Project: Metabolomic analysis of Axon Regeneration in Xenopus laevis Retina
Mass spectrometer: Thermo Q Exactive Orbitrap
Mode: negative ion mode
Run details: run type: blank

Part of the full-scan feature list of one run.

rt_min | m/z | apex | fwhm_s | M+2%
8.76 | 87.7022 | 5.4e2 | 19 | -
8.82 | 789.2527 | 7.8e2 | 27 | -
8.82 | 993.4864 | 4.8e2 | 11 | -
8.84 | 158.9775 | 9.4e3 | 5 | -
8.89 | 174.9552 | 7.7e3 | 17 | -
8.89 | 146.9375 | 4.0e3 | 16 | -
8.89 | 242.9430 | 2.5e3 | 9 | -
8.89 | 208.9339 | 2.1e3 | 9 | -
8.89 | 159.8441 | 1.7e3 | 14 | -
8.89 | 114.9886 | 1.5e3 | 16 | -
8.89 | 154.9272 | 1.1e3 | 9 | -
8.89 | 197.8072 | 1.0e3 | 9 | -
8.89 | 316.8742 | 1.0e3 | 12 | -
8.89 | 193.9176 | 9.9e2 | 23 | -
8.89 | 240.9284 | 9.2e2 | 11 | -
8.89 | 154.9177 | 9.1e2 | 9 | -
8.89 | 232.9345 | 8.8e2 | 9 | -
8.89 | 194.9235 | 8.8e2 | 19 | -
8.89 | 232.9143 | 8.6e2 | 13 | -
8.89 | 271.9346 | 8.4e2 | 17 | -
8.89 | 256.0492 | 8.0e2 | 9 | -
8.89 | 162.9115 | 7.2e2 | 19 | -
8.89 | 210.9310 | 7.1e2 | 9 | -
8.89 | 230.8995 | 7.0e2 | 9 | -
8.89 | 265.9504 | 6.0e2 | 16 | -
8.89 | 117.0181 | 5.3e2 | 13 | -
8.89 | 250.1113 | 4.8e2 | 6 | -
8.92 | 87.6930 | 5.8e2 | 48 | -
8.94 | 132.8667 | 4.6e4 | 16 | -
8.94 | 134.8637 | 2.8e4 | 13 | -
8.94 | 180.9722 | 2.7e4 | 14 | -
8.94 | 172.0871 | 2.6e4 | 17 | -
8.94 | 170.8699 | 2.1e4 | 13 | -
8.94 | 158.9775 | 2.0e4 | 8 | -
8.94 | 248.9602 | 1.5e4 | 13 | -
8.94 | 172.8669 | 1.3e4 | 13 | -
8.94 | 136.8619 | 1.2e4 | 13 | -
8.94 | 158.8457 | 1.1e4 | 14 | -
8.94 | 204.9434 | 8.1e3 | 14 | -
8.94 | 128.9584 | 7.2e3 | 8 | -
8.94 | 258.9156 | 6.9e3 | 13 | -
8.94 | 170.9433 | 5.7e3 | 13 | -
8.94 | 129.9746 | 5.6e3 | 13 | -
8.94 | 136.8608 | 5.3e3 | 14 | -
8.94 | 316.9476 | 5.2e3 | 14 | -
8.94 | 126.8798 | 4.2e3 | 16 | -
8.94 | 148.9487 | 4.0e3 | 9 | -
8.94 | 163.8385 | 3.9e3 | 16 | -
8.94 | 187.8602 | 3.9e3 | 16 | -
8.94 | 210.0611 | 3.7e3 | 17 | -
8.94 | 113.9877 | 3.6e3 | 14 | -
8.94 | 238.9313 | 3.6e3 | 17 | -
8.94 | 182.8959 | 3.3e3 | 16 | -
8.94 | 203.9465 | 3.1e3 | 9 | -
8.94 | 257.9188 | 3.1e3 | 14 | -
8.94 | 179.9019 | 3.1e3 | 13 | -
8.94 | 128.8769 | 2.6e3 | 20 | -
8.94 | 169.8730 | 2.5e3 | 16 | -
8.94 | 104.9526 | 2.5e3 | 13 | -
8.94 | 188.9709 | 2.4e3 | 16 | -
8.94 | 330.9634 | 2.3e3 | 20 | -
8.94 | 138.8590 | 2.3e3 | 13 | -
8.94 | 119.9457 | 2.2e3 | 11 | -
8.94 | 186.8827 | 2.1e3 | 13 | -
8.94 | 264.9343 | 2.0e3 | 24 | -
8.94 | 140.9850 | 2.0e3 | 14 | -
8.94 | 171.8701 | 1.8e3 | 11 | -
8.94 | 306.9190 | 1.7e3 | 9 | -
8.94 | 168.8353 | 1.6e3 | 13 | -
8.94 | 157.8714 | 1.6e3 | 14 | -
8.94 | 145.9406 | 1.5e3 | 13 | -
8.94 | 150.9458 | 1.5e3 | 11 | -
8.94 | 294.9532 | 1.4e3 | 14 | -
8.94 | 168.8745 | 1.2e3 | 13 | -
8.94 | 206.9438 | 1.2e3 | 14 | -
8.94 | 228.9024 | 1.2e3 | 13 | -
8.94 | 197.9624 | 1.1e3 | 20 | -
8.94 | 250.8839 | 1.0e3 | 13 | -
8.94 | 191.9311 | 1.0e3 | 29 | -
8.94 | 452.9226 | 9.5e2 | 9 | -
8.94 | 325.9063 | 9.4e2 | 13 | -
8.94 | 249.8869 | 9.4e2 | 9 | -
8.94 | 228.9631 | 9.3e2 | 23 | -
8.94 | 121.9428 | 9.1e2 | 14 | -
8.94 | 135.9698 | 8.0e2 | 9 | -
8.94 | 238.8579 | 7.5e2 | 20 | -
8.94 | 208.9392 | 7.2e2 | 9 | -
8.94 | 148.0063 | 6.9e2 | 11 | -
8.94 | 232.9440 | 6.5e2 | 23 | -
8.94 | 150.8856 | 5.9e2 | 19 | -
8.94 | 249.9415 | 5.5e2 | 22 | -
8.94 | 214.1344 | 5.3e2 | 19 | -
8.94 | 116.9712 | 5.1e2 | 13 | -
8.94 | 138.9057 | 4.8e2 | 9 | -
8.94 | 174.8278 | 4.7e2 | 19 | -
8.94 | 236.0866 | 3.2e2 | 9 | -
8.97 | 80.9735 | 3.1e4 | 6 | -
8.97 | 105.0180 | 2.1e4 | 6 | -
8.97 | 208.0640 | 1.2e4 | 17 | -
8.97 | 92.0057 | 8.8e3 | 6 | -
8.97 | 102.9555 | 8.2e3 | 6 | -
8.97 | 82.9528 | 7.3e3 | 6 | -
8.97 | 172.9932 | 5.8e3 | 16 | -
8.97 | 226.9655 | 5.6e3 | 16 | -
8.97 | 93.0066 | 3.8e3 | 14 | -
8.97 | 248.8868 | 2.7e3 | 16 | -
8.97 | 84.9498 | 2.5e3 | 16 | -
8.97 | 218.0929 | 2.4e3 | 25 | -
8.97 | 384.9352 | 2.2e3 | 16 | -
8.97 | 142.9740 | 1.9e3 | 11 | -
8.97 | 96.9683 | 1.3e3 | 19 | -
8.97 | 362.9696 | 6.7e2 | 19 | -
8.97 | 170.8715 | 6.6e2 | 13 | -
8.97 | 237.8609 | 5.5e2 | 20 | -
8.97 | 209.8332 | 5.5e2 | 32 | -
8.97 | 87.6907 | 4.7e2 | 20 | -
8.99 | 91.8759 | 5.8e2 | 16 | -
9.02 | 87.6930 | 7.4e2 | 46 | -
9.08 | 92.9267 | 2.6e3 | 17 | -
9.08 | 87.6909 | 5.4e2 | 48 | -
9.13 | 102.9555 | 8.0e3 | 6 | -
9.13 | 92.0057 | 6.4e3 | 9 | -
9.13 | 96.9588 | 2.5e3 | 17 | -
9.13 | 94.9237 | 1.7e3 | 16 | -
9.13 | 175.9678 | 5.3e2 | 19 | -
9.18 | 87.6983 | 7.2e2 | 11 | -
9.30 | 204.9434 | 9.7e3 | 9 | -
9.30 | 146.9376 | 3.2e3 | 9 | -
9.30 | 126.9347 | 9.3e2 | 33 | -
9.30 | 789.2111 | 8.1e2 | 19 | -
9.33 | 164.8352 | 3.9e4 | 6 | -
9.33 | 80.9735 | 3.1e4 | 8 | -
9.33 | 105.0180 | 3.1e4 | 8 | -
9.33 | 158.9775 | 2.5e4 | 6 | 14
9.33 | 134.8637 | 2.3e4 | 6 | -
9.33 | 190.9277 | 2.1e4 | 6 | -
9.33 | 134.8649 | 1.6e4 | 6 | -
9.33 | 82.9705 | 1.1e4 | 6 | -
9.33 | 180.8988 | 9.7e3 | 6 | -
9.33 | 127.0001 | 8.8e3 | 6 | -
9.33 | 158.8457 | 8.3e3 | 6 | -
9.33 | 189.9308 | 8.0e3 | 8 | -
9.33 | 226.9655 | 6.7e3 | 6 | -
9.33 | 128.9584 | 5.9e3 | 6 | -
9.33 | 82.9528 | 5.0e3 | 8 | -
9.33 | 148.9487 | 4.3e3 | 6 | -
9.33 | 235.0833 | 3.5e3 | 16 | -
9.33 | 93.0066 | 3.3e3 | 6 | -
9.33 | 194.9880 | 3.1e3 | 16 | -
9.33 | 218.0930 | 3.1e3 | 16 | -
9.33 | 173.0904 | 2.9e3 | 14 | -
9.33 | 240.9813 | 2.9e3 | 17 | -
9.33 | 142.9740 | 2.5e3 | 9 | -
9.33 | 421.2265 | 2.5e3 | 11 | -
9.33 | 194.9146 | 2.4e3 | 11 | -
9.33 | 189.8573 | 2.2e3 | 11 | -
9.33 | 272.9314 | 2.1e3 | 19 | -
9.33 | 172.9404 | 2.1e3 | 20 | -
9.33 | 216.9366 | 1.9e3 | 39 | -
9.33 | 107.9926 | 1.7e3 | 9 | -
9.33 | 159.8442 | 1.6e3 | 19 | -
9.33 | 136.9087 | 1.5e3 | 14 | -
9.33 | 340.9188 | 1.5e3 | 16 | -
9.33 | 172.8293 | 1.2e3 | 11 | -
9.33 | 228.9025 | 1.1e3 | 16 | -
9.33 | 256.9590 | 1.1e3 | 16 | -
9.33 | 230.9524 | 9.8e2 | 26 | -
9.33 | 308.9690 | 9.4e2 | 19 | -
9.33 | 202.9481 | 7.7e2 | 11 | -
9.33 | 154.9177 | 6.8e2 | 22 | -
9.33 | 182.9878 | 6.6e2 | 31 | -
9.33 | 138.9198 | 5.6e2 | 9 | -
9.33 | 294.9820 | 5.2e2 | 36 | -
9.33 | 362.9697 | 4.1e2 | 16 | -
9.36 | 91.8757 | 5.7e2 | 14 | -
9.36 | 223.7981 | 3.0e2 | 8 | -
9.39 | 87.6938 | 8.1e2 | 70 | -
9.39 | 635.7343 | 3.9e2 | 24 | -
9.44 | 164.8352 | 4.0e4 | 6 | -
9.44 | 132.8667 | 3.6e4 | 8 | -
9.44 | 170.8699 | 1.6e4 | 6 | -
9.44 | 172.8670 | 1.0e4 | 6 | -
9.44 | 204.9435 | 9.3e3 | 6 | -
9.44 | 172.9933 | 8.6e3 | 8 | -
9.44 | 174.9552 | 8.0e3 | 8 | -
9.44 | 184.8857 | 3.9e3 | 20 | -
9.44 | 166.8322 | 3.8e3 | 6 | -
9.44 | 187.8602 | 3.6e3 | 6 | -
9.44 | 126.8798 | 3.2e3 | 17 | -
9.44 | 218.9593 | 1.8e3 | 16 | -
9.44 | 130.9824 | 1.3e3 | 16 | -
9.44 | 195.8102 | 1.3e3 | 14 | -
9.44 | 162.9644 | 1.2e3 | 22 | -
9.44 | 318.9243 | 8.5e2 | 39 | -
9.44 | 116.9712 | 6.8e2 | 17 | -
9.44 | 232.9144 | 5.7e2 | 11 | -
9.46 | 180.9722 | 2.1e4 | 14 | -
9.46 | 170.9433 | 3.5e3 | 8 | -
9.46 | 146.9649 | 1.7e3 | 8 | -
9.46 | 208.9340 | 1.6e3 | 16 | -
